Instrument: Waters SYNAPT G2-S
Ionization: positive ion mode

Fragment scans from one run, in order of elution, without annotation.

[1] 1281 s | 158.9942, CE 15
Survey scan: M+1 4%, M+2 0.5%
{"msms": [[57.351,80],[57.564,40],[59.341,54],[71.092,42],[86.289,40],[104.801,32],[109.383,54],[111.452,33],[117.976,42],[129.253,100],[148.106,68],[153.505,64],[156.369,54]]}

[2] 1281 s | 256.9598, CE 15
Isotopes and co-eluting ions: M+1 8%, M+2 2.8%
{"msms": [[98.974,100],[113.094,7],[144.134,14],[158.006,8],[158.013,7],[165.124,21],[173.143,7],[189.058,8],[192.214,7],[235.883,7]]}

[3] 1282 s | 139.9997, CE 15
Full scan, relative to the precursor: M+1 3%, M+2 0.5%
{"msms": [[50.939,52],[58.979,92],[69.877,100],[80.988,52],[82.031,62],[82.963,66],[84.903,96],[91.936,79],[94.984,48],[99.107,48],[103.130,73],[115.886,97],[126.847,83],[130.139,83],[134.955,52]]}

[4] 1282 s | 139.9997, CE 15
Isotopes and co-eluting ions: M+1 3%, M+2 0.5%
{"msms": [[56.810,42],[77.285,100],[91.050,58],[115.139,50],[132.803,44]]}

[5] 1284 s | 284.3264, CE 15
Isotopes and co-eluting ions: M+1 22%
{"msms": [[85.100,7],[98.951,6],[103.881,6],[107.078,8],[111.875,5],[115.066,6],[126.927,9],[146.825,6],[153.088,8],[177.144,11],[192.187,5],[208.029,5],[226.207,6],[248.283,6],[278.005,10],[281.321,6],[284.324,100],[284.331,29]]}

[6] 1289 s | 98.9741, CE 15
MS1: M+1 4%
{"msms": [[50.029,55],[52.921,73],[53.001,38],[53.017,81],[56.024,52],[56.029,86],[57.928,57],[72.895,36],[73.885,33],[75.092,100],[83.978,36],[85.122,38],[87.066,64],[95.086,38]]}

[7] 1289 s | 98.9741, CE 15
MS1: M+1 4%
{"msms": [[53.924,72],[54.435,65],[54.925,71],[71.145,96],[73.381,100],[80.393,85],[83.043,70]]}

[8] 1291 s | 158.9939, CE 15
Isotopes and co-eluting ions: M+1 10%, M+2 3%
{"msms": [[53.969,47],[54.069,23],[68.078,23],[74.101,23],[103.054,29],[126.084,27],[130.144,45],[132.871,33],[133.035,32],[146.046,35],[153.087,100]]}

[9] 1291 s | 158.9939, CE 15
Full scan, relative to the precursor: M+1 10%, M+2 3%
{"msms": [[79.052,100],[115.063,58],[144.077,51],[150.999,69]]}

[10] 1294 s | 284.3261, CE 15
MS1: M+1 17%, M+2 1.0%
{"msms": [[50.974,5],[54.028,5],[63.978,4],[77.069,5],[77.989,3],[96.883,3],[109.974,3],[153.089,3],[158.178,4],[184.203,4],[220.852,7],[244.147,9],[254.011,3],[254.980,4],[259.013,4],[273.812,5],[276.988,5],[284.326,100]]}

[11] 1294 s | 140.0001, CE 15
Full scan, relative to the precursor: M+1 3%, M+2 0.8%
{"msms": [[60.891,37],[68.458,86],[70.029,35],[81.261,35],[87.832,88],[94.169,51],[98.790,47],[105.455,100]]}

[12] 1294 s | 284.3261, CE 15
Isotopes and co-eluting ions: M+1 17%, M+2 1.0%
{"msms": [[59.060,3],[115.027,3],[146.934,4],[158.176,3],[166.103,3],[178.959,7],[200.896,3],[255.899,3],[284.326,100]]}

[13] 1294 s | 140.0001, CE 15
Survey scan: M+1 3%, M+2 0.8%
{"msms": [[62.560,38],[78.189,33],[93.342,37],[109.822,100]]}

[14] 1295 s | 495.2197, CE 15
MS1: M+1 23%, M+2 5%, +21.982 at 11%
{"msms": [[98.895,26],[166.060,23],[178.153,22],[192.036,33],[237.218,23],[264.059,34],[289.231,38],[323.079,22],[341.089,100],[350.359,23],[351.301,22],[387.209,32],[402.121,24],[412.496,22],[440.360,22],[461.299,26],[462.989,22],[482.082,38]]}

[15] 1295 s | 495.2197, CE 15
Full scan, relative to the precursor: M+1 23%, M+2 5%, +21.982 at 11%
{"msms": [[90.108,17],[121.995,14],[192.038,100],[222.984,17],[236.768,15],[264.059,28],[265.055,18],[323.075,31],[326.274,13],[331.870,14],[341.086,52],[341.094,26],[342.096,18],[349.882,14],[386.714,16],[409.792,14],[424.892,31],[440.912,17]]}

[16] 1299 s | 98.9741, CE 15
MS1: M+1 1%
{"msms": [[59.057,94],[67.024,71],[73.014,94],[85.042,73],[88.083,48],[89.099,55],[89.893,94],[89.946,81],[91.878,48],[92.064,71],[93.046,100],[97.115,52]]}

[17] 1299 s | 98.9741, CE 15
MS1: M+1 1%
{"msms": [[53.447,100],[58.461,58],[69.811,75],[78.741,49],[95.400,71]]}

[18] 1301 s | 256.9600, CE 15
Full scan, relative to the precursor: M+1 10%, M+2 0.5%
{"msms": [[65.073,15],[67.915,10],[98.974,100],[99.112,31],[99.910,17],[99.977,12],[114.916,10],[119.136,17],[142.159,14],[146.149,20],[152.991,10],[158.996,10],[173.108,20],[175.868,10],[182.157,10],[186.067,11],[189.890,35],[247.082,13]]}

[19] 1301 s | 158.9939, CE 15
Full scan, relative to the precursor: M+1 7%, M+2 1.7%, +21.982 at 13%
{"msms": [[59.992,47],[90.991,52],[134.921,81],[153.088,100]]}

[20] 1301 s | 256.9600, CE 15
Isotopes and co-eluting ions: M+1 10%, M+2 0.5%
{"msms": [[50.926,28],[71.940,53],[98.974,70],[99.098,28],[156.810,37],[189.053,100],[231.860,57]]}

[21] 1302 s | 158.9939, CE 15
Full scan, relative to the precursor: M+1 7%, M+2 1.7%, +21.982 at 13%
{"msms": [[53.505,56],[83.273,100],[124.526,65]]}

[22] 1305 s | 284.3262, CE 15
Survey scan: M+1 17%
{"msms": [[58.056,5],[74.968,3],[90.881,3],[116.935,4],[124.966,3],[132.005,3],[151.914,3],[152.141,3],[188.793,3],[199.186,8],[218.204,3],[253.197,3],[256.902,5],[256.914,3],[266.208,4],[272.061,3],[276.052,3],[284.327,100]]}

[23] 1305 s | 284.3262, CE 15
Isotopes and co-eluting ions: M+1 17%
{"msms": [[81.974,3],[96.854,3],[109.100,3],[164.890,4],[170.077,3],[176.217,4],[187.943,2],[237.886,3],[241.136,3],[272.932,2],[275.867,3],[284.326,100]]}

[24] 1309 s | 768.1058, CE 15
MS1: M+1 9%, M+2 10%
{"msms": [[136.061,12],[160.906,7],[191.119,4],[208.942,8],[261.121,100],[330.053,6],[341.090,5],[395.245,6],[428.028,29],[469.444,7],[482.166,5],[498.208,6],[636.530,5],[640.442,4],[681.543,5],[686.013,5],[768.095,12],[768.110,7]]}

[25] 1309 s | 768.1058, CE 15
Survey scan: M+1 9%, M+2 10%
{"msms": [[130.083,7],[136.059,5],[184.091,4],[186.197,8],[243.112,7],[261.122,100],[262.123,18],[263.130,4],[341.082,4],[343.730,4],[360.259,4],[428.031,20],[490.034,4],[581.214,4],[679.070,5],[680.204,5],[738.737,9],[768.107,25]]}

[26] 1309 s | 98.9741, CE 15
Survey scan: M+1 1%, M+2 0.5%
{"msms": [[53.039,100],[54.906,34],[54.982,38],[58.004,23],[62.972,34],[67.882,22],[69.996,25],[70.069,42],[71.928,23],[84.086,86],[93.895,35]]}

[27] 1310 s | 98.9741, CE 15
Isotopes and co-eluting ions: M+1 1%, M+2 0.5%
{"msms": [[52.620,45],[62.045,53],[77.899,100],[92.253,44]]}

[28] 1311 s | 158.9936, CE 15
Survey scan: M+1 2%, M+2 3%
{"msms": [[55.012,66],[68.931,43],[79.054,26],[90.890,29],[94.868,54],[101.012,77],[106.998,51],[111.125,65],[111.874,66],[112.983,26],[123.154,31],[132.166,40],[140.029,34],[150.905,46],[153.088,48],[155.852,28],[155.970,100],[156.991,30]]}

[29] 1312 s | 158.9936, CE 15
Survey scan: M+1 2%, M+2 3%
{"msms": [[65.895,44],[69.197,40],[73.115,82],[75.684,51],[86.096,100],[94.714,91],[117.351,60],[122.221,74],[133.063,57]]}

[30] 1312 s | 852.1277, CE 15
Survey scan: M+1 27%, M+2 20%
{"msms": [[99.054,8],[136.060,13],[159.058,5],[204.250,10],[243.075,15],[260.737,5],[261.123,10],[263.123,7],[303.133,8],[320.717,5],[341.087,5],[345.142,100],[346.147,18],[347.141,5],[417.161,7],[428.029,15],[802.415,5],[852.128,41]]}

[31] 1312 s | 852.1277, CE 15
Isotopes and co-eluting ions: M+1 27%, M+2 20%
{"msms": [[99.054,9],[132.046,9],[136.059,13],[142.083,4],[145.031,5],[159.056,7],[184.097,7],[243.074,22],[261.125,19],[287.231,8],[303.131,9],[345.142,100],[346.146,22],[347.144,8],[428.019,5],[428.033,10],[768.109,5],[852.131,46]]}

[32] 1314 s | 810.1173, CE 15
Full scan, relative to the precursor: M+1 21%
{"msms": [[72.097,7],[136.061,9],[162.965,7],[184.095,5],[240.016,5],[271.163,6],[274.817,6],[303.132,100],[304.133,27],[320.134,6],[329.967,6],[410.014,6],[428.025,11],[428.034,16],[540.356,7],[610.515,5],[766.299,5],[810.112,27]]}

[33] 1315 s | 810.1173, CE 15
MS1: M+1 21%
{"msms": [[125.068,4],[136.061,14],[159.057,8],[175.046,8],[201.069,7],[243.114,4],[303.131,100],[304.136,17],[401.106,6],[410.016,4],[411.020,5],[428.027,26],[428.037,6],[429.030,4],[574.545,5],[576.429,4],[769.375,4],[810.118,33]]}

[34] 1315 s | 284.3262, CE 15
{"msms": [[61.067,3],[71.954,3],[74.031,3],[80.101,5],[98.127,4],[100.055,4],[105.876,3],[120.873,3],[143.110,3],[146.879,4],[152.129,5],[171.083,4],[186.865,6],[195.845,4],[196.130,4],[257.115,6],[279.333,3],[284.326,100]]}

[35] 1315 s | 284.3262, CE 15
{"msms": [[79.064,2],[106.972,2],[110.889,1],[119.052,2],[159.086,2],[231.866,2],[259.279,2],[268.300,2],[284.328,100]]}

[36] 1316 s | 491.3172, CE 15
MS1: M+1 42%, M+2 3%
{"msms": [[80.041,78],[121.099,100],[138.054,62],[189.232,67],[228.804,58],[234.208,97],[264.914,83],[314.063,77],[363.007,60],[384.923,56],[401.295,68],[402.208,62],[405.047,74],[414.834,90],[432.191,69],[432.199,80],[454.857,68],[485.940,71]]}

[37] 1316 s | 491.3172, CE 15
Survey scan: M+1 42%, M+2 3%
{"msms": [[132.049,51],[140.105,38],[226.177,100],[244.825,91],[274.808,51],[276.156,96],[294.167,76],[303.207,62],[324.037,39],[350.232,53],[380.915,47],[391.226,40],[402.231,38],[413.997,53],[415.257,39],[433.203,89],[460.174,36],[469.775,41]]}

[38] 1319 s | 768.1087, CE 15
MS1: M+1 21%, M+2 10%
{"msms": [[136.060,11],[159.055,3],[243.112,8],[261.123,100],[262.125,13],[428.028,17],[768.109,23]]}

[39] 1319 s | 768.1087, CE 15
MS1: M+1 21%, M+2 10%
{"msms": [[136.060,16],[159.057,4],[243.111,6],[261.123,100],[262.126,11],[263.119,5],[410.020,4],[428.024,7],[428.032,15],[507.991,3],[768.109,22]]}

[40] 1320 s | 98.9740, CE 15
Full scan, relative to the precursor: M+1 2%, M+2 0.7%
{"msms": [[50.054,26],[51.986,32],[53.937,41],[61.960,29],[62.887,100],[74.042,24],[74.984,69],[84.898,42],[93.025,52]]}

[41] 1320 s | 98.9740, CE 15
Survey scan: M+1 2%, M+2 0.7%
{"msms": [[57.987,100]]}

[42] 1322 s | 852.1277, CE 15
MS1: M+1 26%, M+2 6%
{"msms": [[99.053,6],[136.059,16],[159.057,10],[184.097,6],[243.076,9],[244.081,6],[261.122,29],[288.003,4],[345.143,100],[345.181,6],[346.144,11],[346.149,6],[347.142,10],[410.024,11],[428.032,26],[429.034,6],[768.108,5],[852.131,46]]}

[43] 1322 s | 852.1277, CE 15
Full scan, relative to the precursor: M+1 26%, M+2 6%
{"msms": [[96.081,3],[99.053,6],[136.060,21],[159.055,5],[184.091,8],[185.097,3],[243.075,15],[261.122,27],[263.117,4],[345.143,100],[346.141,11],[346.150,16],[347.138,4],[410.016,5],[428.029,18],[429.030,9],[768.113,6],[852.130,40]]}

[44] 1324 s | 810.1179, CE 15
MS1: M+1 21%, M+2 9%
{"msms": [[136.060,12],[159.056,8],[184.096,3],[201.068,6],[261.121,4],[303.132,100],[304.135,16],[305.129,4],[305.138,6],[330.055,3],[428.030,19],[429.033,5],[810.119,30]]}

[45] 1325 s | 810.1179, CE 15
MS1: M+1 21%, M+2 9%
{"msms": [[99.053,6],[136.060,14],[159.056,5],[201.066,6],[303.132,100],[304.135,15],[305.130,7],[428.029,22],[810.117,26]]}

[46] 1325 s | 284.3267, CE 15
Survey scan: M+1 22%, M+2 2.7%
{"msms": [[63.964,3],[68.896,3],[73.007,4],[107.078,3],[108.048,4],[120.111,4],[163.208,3],[172.001,3],[188.025,3],[195.147,3],[199.197,4],[200.993,3],[207.063,5],[211.980,5],[223.189,3],[268.221,5],[278.060,3],[284.326,100]]}

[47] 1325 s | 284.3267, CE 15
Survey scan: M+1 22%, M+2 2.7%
{"msms": [[51.972,5],[91.051,5],[95.955,4],[127.002,3],[134.917,8],[198.153,2],[219.017,3],[262.158,2],[264.154,3],[284.326,100]]}

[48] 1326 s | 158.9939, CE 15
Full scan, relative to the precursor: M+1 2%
{"msms": [[72.030,36],[72.915,48],[83.004,55],[84.888,66],[87.998,48],[90.057,70],[101.966,74],[103.963,66],[104.851,45],[114.038,70],[124.164,48],[127.140,43],[133.060,100],[137.919,41],[141.899,66],[142.136,48],[151.120,64],[155.918,39]]}

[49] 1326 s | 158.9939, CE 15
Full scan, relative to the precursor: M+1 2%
{"msms": [[51.063,89],[101.100,100],[101.855,40],[102.017,33],[105.985,31],[106.974,51],[137.852,49]]}

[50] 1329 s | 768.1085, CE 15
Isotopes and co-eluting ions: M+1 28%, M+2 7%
{"msms": [[54.959,3],[67.888,3],[136.059,16],[142.085,4],[159.056,3],[243.112,6],[261.122,100],[262.126,13],[263.115,5],[401.727,4],[410.020,7],[412.176,5],[428.030,18],[428.486,3],[429.027,4],[452.462,3],[700.080,3],[768.110,17]]}

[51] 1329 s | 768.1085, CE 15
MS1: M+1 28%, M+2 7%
{"msms": [[88.021,4],[132.047,12],[136.060,7],[137.064,4],[142.084,5],[159.058,3],[261.122,100],[262.124,14],[263.123,4],[341.082,6],[410.019,4],[428.028,13],[429.027,4],[768.105,18],[768.118,7]]}

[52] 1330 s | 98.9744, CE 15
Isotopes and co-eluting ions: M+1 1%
{"msms": [[53.971,51],[59.041,51],[61.067,40],[61.075,49],[64.964,40],[67.899,35],[69.089,77],[75.005,56],[76.963,60],[77.945,40],[78.019,81],[81.085,100],[84.914,42],[89.098,60],[96.958,35]]}

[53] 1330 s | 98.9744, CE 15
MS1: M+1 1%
{"msms": [[54.391,75],[59.506,73],[69.680,85],[71.176,58],[81.137,100],[91.539,58],[94.980,62]]}

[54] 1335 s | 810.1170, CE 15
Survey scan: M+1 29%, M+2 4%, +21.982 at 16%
{"msms": [[136.059,10],[159.056,8],[184.095,6],[201.066,4],[250.927,4],[303.132,100],[304.128,7],[304.139,4],[410.013,5],[423.465,7],[428.028,13],[484.270,4],[484.943,5],[502.248,5],[578.133,6],[698.188,6],[701.450,5],[810.123,36]]}

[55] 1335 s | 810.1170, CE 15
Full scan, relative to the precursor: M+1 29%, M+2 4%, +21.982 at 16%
{"msms": [[136.057,6],[136.061,9],[159.055,9],[303.133,100],[304.132,28],[305.125,11],[305.145,5],[307.104,4],[317.004,7],[330.059,5],[377.799,5],[401.109,6],[428.026,13],[428.038,14],[472.123,6],[507.995,5],[644.685,5],[810.115,15]]}

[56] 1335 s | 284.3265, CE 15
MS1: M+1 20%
{"msms": [[92.022,6],[117.110,6],[117.134,7],[134.923,4],[152.084,5],[164.029,5],[169.057,10],[179.168,5],[188.846,6],[192.078,4],[193.070,6],[221.187,4],[223.132,4],[232.284,7],[251.985,6],[254.814,4],[257.971,6],[284.326,100]]}

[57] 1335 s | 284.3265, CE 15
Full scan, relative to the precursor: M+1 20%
{"msms": [[70.942,2],[138.087,2],[153.071,4],[184.121,4],[225.109,2],[228.005,2],[237.297,3],[258.738,3],[262.896,2],[281.857,2],[284.326,100]]}

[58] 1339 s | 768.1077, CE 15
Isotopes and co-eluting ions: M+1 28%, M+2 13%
{"msms": [[136.059,10],[183.014,6],[184.094,7],[202.051,6],[243.114,9],[261.122,100],[354.904,5],[428.030,10],[428.037,9],[441.493,5],[470.573,5],[532.013,5],[573.145,8],[638.199,6],[690.514,7],[744.643,5],[768.102,11],[768.116,8]]}

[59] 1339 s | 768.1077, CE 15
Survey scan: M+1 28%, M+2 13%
{"msms": [[68.030,5],[84.035,6],[99.055,6],[136.060,19],[142.084,5],[243.116,11],[244.096,5],[261.123,100],[262.130,9],[263.123,6],[410.017,6],[428.023,9],[428.033,9],[507.983,4],[709.964,4],[752.015,4],[759.425,4],[768.104,13]]}

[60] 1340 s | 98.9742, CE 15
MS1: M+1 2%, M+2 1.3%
{"msms": [[50.905,75],[51.987,62],[63.944,37],[66.951,100],[75.043,42],[78.054,35],[78.974,47]]}

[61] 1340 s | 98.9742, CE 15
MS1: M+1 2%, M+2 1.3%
{"msms": [[55.011,94],[57.905,78],[57.978,91],[59.012,100],[84.867,92]]}

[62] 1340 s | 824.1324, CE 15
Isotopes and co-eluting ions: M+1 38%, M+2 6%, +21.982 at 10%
{"msms": [[88.020,5],[136.062,5],[142.085,4],[159.057,5],[184.093,3],[243.115,3],[261.121,3],[317.148,100],[318.150,16],[318.158,4],[373.420,3],[428.027,16],[532.320,4],[790.492,4],[793.942,4],[824.126,11],[824.142,11]]}

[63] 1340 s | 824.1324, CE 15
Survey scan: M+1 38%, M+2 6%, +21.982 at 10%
{"msms": [[136.060,5],[159.058,6],[184.095,4],[215.083,8],[317.147,100],[318.150,18],[319.157,4],[428.026,13],[428.036,6],[429.029,6],[824.122,8],[824.136,18]]}

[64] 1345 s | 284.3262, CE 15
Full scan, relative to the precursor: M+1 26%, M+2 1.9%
{"msms": [[107.082,4],[135.115,3],[143.117,9],[155.872,3],[158.193,3],[198.854,6],[219.890,5],[224.053,3],[228.174,4],[228.215,6],[228.815,4],[238.132,3],[240.229,3],[247.908,13],[267.120,5],[276.205,4],[282.320,4],[284.325,100]]}

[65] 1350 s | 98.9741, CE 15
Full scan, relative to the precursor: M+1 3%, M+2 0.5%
{"msms": [[52.958,32],[53.916,32],[55.933,46],[55.989,27],[56.918,45],[56.948,27],[59.052,55],[68.903,25],[71.072,27],[77.918,27],[86.052,32],[87.874,45],[92.983,46],[93.929,48],[95.049,100]]}

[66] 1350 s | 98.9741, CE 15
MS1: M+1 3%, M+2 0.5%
{"msms": [[53.931,41],[66.874,43],[67.149,100],[73.528,36],[95.874,39]]}

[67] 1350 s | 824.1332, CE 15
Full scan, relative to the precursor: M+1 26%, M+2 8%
{"msms": [[99.055,7],[136.060,13],[215.080,4],[261.123,9],[317.147,100],[318.151,17],[319.141,3],[319.150,4],[428.030,23],[824.132,37]]}

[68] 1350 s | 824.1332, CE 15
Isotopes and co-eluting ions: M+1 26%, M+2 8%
{"msms": [[99.054,7],[136.059,12],[142.084,4],[159.058,6],[215.082,4],[261.122,8],[317.148,100],[318.149,16],[319.149,3],[428.028,19],[429.034,3],[824.132,36]]}

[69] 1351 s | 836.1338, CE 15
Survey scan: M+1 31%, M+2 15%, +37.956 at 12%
{"msms": [[99.053,6],[136.057,7],[136.061,8],[159.055,6],[184.095,5],[227.079,6],[235.844,10],[243.109,4],[261.125,5],[329.147,100],[330.150,7],[331.162,8],[397.924,6],[412.916,4],[428.030,22],[724.291,6],[730.793,5],[836.137,23]]}

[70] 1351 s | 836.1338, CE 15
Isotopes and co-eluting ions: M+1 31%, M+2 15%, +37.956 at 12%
{"msms": [[99.053,6],[136.059,20],[159.054,3],[243.109,5],[261.128,6],[275.990,3],[329.148,100],[330.149,15],[331.166,3],[386.874,4],[409.111,5],[418.490,4],[428.029,12],[430.030,3],[562.107,7],[741.046,6],[830.340,3],[836.134,26]]}

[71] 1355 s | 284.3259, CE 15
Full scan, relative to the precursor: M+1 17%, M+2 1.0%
{"msms": [[59.941,7],[64.008,5],[66.884,12],[91.129,4],[117.111,18],[122.076,9],[124.124,6],[146.019,5],[147.824,6],[166.798,5],[189.968,5],[192.232,5],[210.108,5],[242.108,12],[252.220,36],[269.249,7],[272.331,6],[284.327,100]]}

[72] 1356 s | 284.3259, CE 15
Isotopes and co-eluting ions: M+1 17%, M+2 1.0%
{"msms": [[59.887,2],[75.886,4],[83.077,2],[110.863,2],[118.125,2],[146.951,2],[169.070,2],[195.177,2],[197.788,2],[200.080,3],[240.226,6],[241.167,2],[278.936,2],[284.326,100]]}

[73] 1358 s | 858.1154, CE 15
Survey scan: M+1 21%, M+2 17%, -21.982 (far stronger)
{"msms": [[249.064,21],[261.281,20],[312.046,24],[314.957,25],[329.144,72],[329.152,72],[330.055,29],[330.147,23],[351.131,26],[431.092,41],[431.099,40],[450.015,34],[453.721,31],[539.391,24],[571.209,25],[707.639,21],[836.127,39],[858.114,100]]}

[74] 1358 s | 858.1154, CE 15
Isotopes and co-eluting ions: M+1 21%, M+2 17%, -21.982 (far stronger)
{"msms": [[239.079,21],[248.885,17],[249.066,18],[312.050,11],[329.146,100],[330.056,26],[330.144,11],[330.155,16],[382.437,10],[431.085,16],[431.096,20],[432.095,20],[449.098,11],[449.108,39],[450.002,16],[451.114,14],[693.413,11],[858.112,58]]}
